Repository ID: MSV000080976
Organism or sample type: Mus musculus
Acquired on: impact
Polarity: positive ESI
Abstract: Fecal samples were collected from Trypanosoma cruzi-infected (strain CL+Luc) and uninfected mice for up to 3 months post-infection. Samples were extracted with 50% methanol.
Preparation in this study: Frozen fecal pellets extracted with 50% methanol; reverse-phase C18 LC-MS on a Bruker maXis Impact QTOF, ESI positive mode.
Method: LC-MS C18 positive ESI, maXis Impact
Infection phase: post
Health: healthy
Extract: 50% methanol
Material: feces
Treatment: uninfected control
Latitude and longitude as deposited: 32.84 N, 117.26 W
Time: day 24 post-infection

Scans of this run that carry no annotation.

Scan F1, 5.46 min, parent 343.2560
# > 33 %
240.235; 241.046; 258.007; 293.217; 299.035
# 8–33 %
81.076; 85.034; 91.059; 93.075; 97.106; 107.091; 109.105; 121.106; 125.099; 135.121; 139.115; 147.120; 149.136; 275.204; 300.034; 308.299; 325.325

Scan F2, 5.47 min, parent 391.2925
# > 33 %
147.121; 355.266
# 8–33 %
95.090; 100.080; 105.074; 107.092; 119.090; 121.105; 133.106; 135.123; 145.106; 159.121; 161.137; 175.151; 193.126; 207.141; 213.167; 231.177; 247.173; 356.270; 373.277; 389.271

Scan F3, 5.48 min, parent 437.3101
# > 33 %
204.179; 267.210; 276.199
# 8–33 %
95.091; 97.108; 109.107; 121.106; 125.101; 147.122; 149.102; 205.182; 258.188; 268.212; 277.201; 321.218; 335.191; 339.231; 340.234; 348.058; 353.200; 381.321; 419.293

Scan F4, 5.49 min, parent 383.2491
# > 33 %
126.096; 151.080; 163.080; 346.278; 350.309; 363.304; 367.335
# 8–33 %
72.087; 93.075; 131.089; 133.105; 135.085; 145.107; 147.121; 149.138; 275.204; 292.230; 351.315; 364.307; 366.309; 381.267; 381.313

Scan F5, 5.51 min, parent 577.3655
# > 33 %
505.337; 577.358
# 8–33 %
506.340
# ≤ 8 %
289.194; 507.342

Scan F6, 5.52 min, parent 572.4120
# > 33 %
131.075; 505.336
# 8–33 %
103.081; 117.096; 132.079; 189.117
# ≤ 8 %
175.138; 247.155; 471.284

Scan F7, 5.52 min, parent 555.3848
# > 33 %
131.075
# 8–33 %
103.081; 132.079; 455.314; 523.353
# ≤ 8 %
85.035; 117.096; 144.106; 175.138; 189.116; 277.089; 453.296; 454.299; 456.313; 511.342; 541.364; 553.325

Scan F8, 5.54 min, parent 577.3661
# > 33 %
505.336
# 8–33 %
506.340
# ≤ 8 %
507.342

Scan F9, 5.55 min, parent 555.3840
# > 33 %
131.075
# 8–33 %
103.081; 117.096; 455.313
# ≤ 8 %
132.079; 175.139; 189.117; 277.094; 456.322; 523.352

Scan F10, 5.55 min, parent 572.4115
# > 33 %
131.075; 505.336
# 8–33 %
103.080; 132.079; 189.116
# ≤ 8 %
117.096; 175.138; 247.159

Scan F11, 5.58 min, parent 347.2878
# > 33 %
81.076; 93.075; 95.091; 107.090; 109.106; 121.105; 123.122; 135.121; 261.225; 279.235
# 8–33 %
79.060; 91.060; 97.107; 105.075; 133.106; 137.136; 147.121; 149.137; 159.122; 161.137; 173.136; 243.214

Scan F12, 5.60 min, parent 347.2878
# > 33 %
81.076; 93.075; 95.091; 107.091; 109.106; 121.106; 123.121; 135.122; 147.121; 149.138; 261.224; 279.235
# 8–33 %
67.060; 79.060; 119.091; 131.089; 133.106; 137.137; 139.118; 145.106; 161.136; 243.214

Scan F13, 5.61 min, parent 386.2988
# > 33 %
95.091; 109.106; 145.107; 155.091; 165.166; 173.099; 183.120; 183.179; 229.112; 311.203; 369.245
# 8–33 %
123.121; 133.105; 157.104; 159.122; 185.137; 197.138; 199.150; 210.145; 230.116; 351.236; 370.253

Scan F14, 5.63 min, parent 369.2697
# > 33 %
367.249
# 8–33 %
81.076; 97.104; 133.105; 135.122; 143.089; 145.106; 147.122; 161.133; 175.153; 187.151; 228.051; 334.315; 351.339; 355.267; 367.192
# ≤ 8 %
107.090; 111.087

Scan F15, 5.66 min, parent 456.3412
# > 33 %
456.334
# 8–33 %
85.035; 121.106; 135.122; 144.106; 149.101; 189.132; 277.219; 351.254; 379.250
# ≤ 8 %
93.075; 95.090; 109.106; 133.106; 147.121; 149.137; 161.137; 241.199; 259.210; 278.224; 361.240; 449.259

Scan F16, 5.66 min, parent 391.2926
# > 33 %
147.122; 215.183; 309.259; 327.271; 355.266
# 8–33 %
105.075; 107.091; 109.106; 119.090; 121.106; 133.105; 145.106; 149.137; 159.122; 161.137; 173.137; 199.153; 201.167; 213.168; 261.185; 337.255; 373.274

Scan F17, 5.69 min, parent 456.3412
# > 33 %
85.034; 456.335
# 8–33 %
121.105; 135.122; 144.106; 147.122; 149.100; 149.137; 189.131; 259.211; 277.220; 351.254; 379.253
# ≤ 8 %
81.075; 93.076; 107.091; 109.106; 133.106; 145.105; 159.123; 161.137; 175.151

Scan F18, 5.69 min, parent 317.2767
# > 33 %
81.076; 83.092; 93.075; 95.091; 97.106; 107.090; 109.106; 119.090; 121.105; 123.122; 133.107; 135.121; 147.122; 149.137; 151.117; 161.136; 249.188; 263.239
# 8–33 %
91.060; 137.101; 213.167; 245.230

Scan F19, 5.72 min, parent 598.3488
# > 33 %
162.059; 190.054; 208.065
# 8–33 %
146.065; 163.063; 180.105; 209.068; 337.255; 355.266; 462.270
# ≤ 8 %
147.069; 191.054; 303.173; 338.261; 356.273; 457.260; 463.274; 595.355

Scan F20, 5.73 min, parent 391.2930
# > 33 %
133.106; 147.122; 159.121; 161.137; 215.183; 327.271; 355.266
# 8–33 %
107.091; 109.070; 119.090; 131.091; 135.122; 145.105; 173.138; 199.153; 201.167; 213.168; 309.260; 337.256; 353.251; 356.269; 373.277

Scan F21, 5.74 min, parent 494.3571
# > 33 %
85.034; 123.049; 333.246
# 8–33 %
144.107; 305.252; 334.249; 435.276
# ≤ 8 %
86.037; 124.052; 137.065; 149.064; 163.079; 306.254; 351.254; 436.281

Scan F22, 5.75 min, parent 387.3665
# > 33 %
159.122; 352.324; 353.250; 355.266; 369.350
# 8–33 %
95.091; 97.070; 105.075; 107.091; 109.070; 119.090; 133.105; 145.106; 147.122; 157.107; 161.137; 173.137; 335.242; 337.257; 353.330; 371.260; 373.276

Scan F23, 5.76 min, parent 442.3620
# > 33 %
85.034
# 8–33 %
144.106
# ≤ 8 %
81.076; 83.091; 86.038; 95.091; 97.107; 109.107; 121.107; 123.122; 133.106; 135.121; 147.121; 149.101; 161.137; 189.131; 263.241

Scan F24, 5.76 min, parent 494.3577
# > 33 %
123.049; 333.246; 494.350
# 8–33 %
85.034; 144.107; 305.250; 334.250; 435.277
# ≤ 8 %
124.052; 137.065; 147.050; 149.065; 149.101; 163.080; 165.096; 189.132; 306.254; 351.253; 436.283

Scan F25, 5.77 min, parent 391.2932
# > 33 %
147.122; 159.122; 161.137; 355.266; 373.276
# 8–33 %
105.076; 107.091; 109.070; 133.106; 135.121; 145.105; 185.136; 187.153; 199.152; 201.167; 213.168; 215.183; 309.260; 327.273; 337.255; 353.252; 356.268

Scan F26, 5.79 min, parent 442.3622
# > 33 %
85.034
# 8–33 %
95.091; 144.107; 149.101
# ≤ 8 %
69.077; 81.076; 83.092; 86.037; 97.106; 107.091; 109.106; 121.107; 123.122; 133.105; 135.122; 147.122; 149.137; 163.152; 189.132; 245.228; 263.240; 365.272

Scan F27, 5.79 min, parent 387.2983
# > 33 %
119.090; 133.107; 145.105; 147.121; 159.121; 161.137; 173.137; 199.153; 337.254; 369.282
# 8–33 %
105.075; 121.106; 131.090; 135.120; 149.137; 157.106; 177.130; 185.138; 207.141; 213.167; 352.324; 355.266

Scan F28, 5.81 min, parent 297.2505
# > 33 %
81.076; 93.075; 95.091; 107.091; 109.106; 121.106; 135.122
# 8–33 %
67.061; 79.060; 83.092; 91.060; 105.075; 119.090; 123.121; 131.090; 133.105; 147.122; 149.136; 151.116; 161.137; 261.225; 279.237

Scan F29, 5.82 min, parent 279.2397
# > 33 %
81.076; 93.075; 95.091; 107.091; 109.106; 121.105; 135.121
# 8–33 %
67.061; 79.060; 91.059; 105.075; 119.090; 123.120; 131.090; 133.106; 145.106; 147.121; 149.136; 159.122; 161.137; 225.137; 261.226

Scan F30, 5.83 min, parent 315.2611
# > 33 %
81.076; 93.075; 95.091; 107.091; 109.106; 121.106; 135.121
# 8–33 %
67.061; 79.060; 105.075; 119.090; 123.121; 131.091; 133.106; 145.106; 147.121; 149.137; 155.111; 161.137; 173.123; 261.224; 279.235
